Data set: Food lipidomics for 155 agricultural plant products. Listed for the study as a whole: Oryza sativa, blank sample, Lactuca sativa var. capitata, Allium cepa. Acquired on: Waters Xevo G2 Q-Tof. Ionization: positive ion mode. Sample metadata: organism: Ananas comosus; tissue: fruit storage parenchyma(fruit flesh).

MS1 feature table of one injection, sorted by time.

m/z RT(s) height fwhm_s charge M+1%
188.958 166 1.1e3 4 - -
284.294 168 3.8e3 3 - -
147.932 168 1.4e3 11 - -
742.509 168 2.2e3 3 1 48
228.196 171 6.1e3 3 1 16
175.149 171 1.2e3 1 - -
244.190 171 1.8e3 2 - -
445.404 171 1.3e3 1 - -
566.380 174 1.1e3 2 - -
445.118 175 3.5e3 2 1 23
757.553 175 1.2e3 2 - -
397.384 176 1.8e3 2 1 30
761.483 176 2.6e3 4 1 54
757.519 176 2.0e3 2 - -
397.380 176 2.0e3 4 1 34
756.526 176 6.1e3 3 1 43
601.424 176 3.9e3 4 1 36
600.418 176 3.6e3 3 - -
310.310 177 4.2e3 3 - -
628.193 178 2.7e3 2 1 56
371.105 179 1.2e3 2 - -
600.415 187 3.4e3 4 - -
601.421 187 2.9e3 4 1 22
413.267 187 2.3e3 8 - -
391.283 187 3.5e4 7 1 25
149.023 187 1.0e4 7 1 8
279.159 187 5.3e3 7 1 17
167.034 187 5.1e3 7 - -
450.358 187 2.7e3 6 1 34
209.081 188 1.8e3 8 - -
436.344 188 1.6e3 6 - -
371.315 190 4.0e3 4 1 19
149.932 192 1.1e3 19 - -
429.372 195 2.3e3 3 1 38
279.158 195 1.3e3 9 - -
585.411 195 4.8e3 5 1 38
312.325 195 2.0e3 6 - -
383.365 196 1.2e4 4 1 33
580.456 196 6.9e3 4 1 50
1147.834 196 2.8e3 3 1 34
521.117 198 3.0e3 2 - -
538.142 198 1.2e3 3 - -
582.206 199 1.3e3 3 - -
704.216 199 1.3e3 2 - -
519.135 199 1.1e3 2 - -
702.209 200 1.8e3 2 - -
338.341 200 9.2e4 4 1 25
675.674 200 1.4e4 3 1 47
321.311 200 3.1e3 3 - -
360.322 202 1.1e3 4 - -
594.470 203 2.5e4 5 1 35
1175.871 203 3.1e3 5 - -
1171.923 203 1.9e3 3 - -
147.931 203 1.1e3 32 - -
397.382 204 3.8e4 5 1 31
599.425 204 5.0e3 6 1 41
399.345 208 1.2e3 1 - -
419.314 209 3.4e3 6 - -
740.518 210 2.1e3 4 - -
596.490 210 1.9e3 4 1 44
601.442 210 1.3e3 3 1 42
764.538 211 1.1e3 3 - -
954.615 211 3.5e4 3 1 57
959.569 211 9.6e3 5 1 55
613.479 211 1.8e3 3 - -
968.626 211 1.2e3 4 - -
975.546 212 1.2e3 4 1 43
833.516 212 7.6e3 3 - -
850.544 212 7.6e3 5 1 52
834.539 212 2.4e3 4 1 46
573.489 213 5.4e3 3 1 45
855.502 213 1.2e3 4 - -
834.515 214 1.9e3 5 - -
612.164 215 1.2e3 3 1 62
876.568 215 1.8e3 3 - -
860.540 215 1.6e3 2 1 35
859.538 216 1.3e3 2 - -
758.492 217 1.8e3 4 1 57
778.537 217 8.8e3 7 1 54
170.128 217 1.1e3 5 - -
736.489 218 1.0e4 3 1 44
738.507 218 1.4e3 4 - -
762.526 218 3.4e3 3 1 48
745.502 218 2.3e3 2 - -
776.232 218 1.8e3 3 - -
777.231 218 1.5e3 3 - -
574.488 218 1.1e3 3 - -
728.529 219 1.2e3 3 - -
686.473 220 1.3e3 3 - -
784.556 220 1.7e3 1 1 65
190.954 220 1.1e3 3 - -
742.534 220 2.4e3 2 1 61
612.163 220 2.7e3 2 - -
613.165 220 1.8e3 3 1 63
656.225 220 1.5e3 3 1 66
956.629 222 1.6e4 3 1 46
340.356 222 9.2e3 3 1 23
961.586 222 6.2e3 4 1 52
852.557 223 6.0e3 4 - -
575.503 223 5.0e3 4 - -
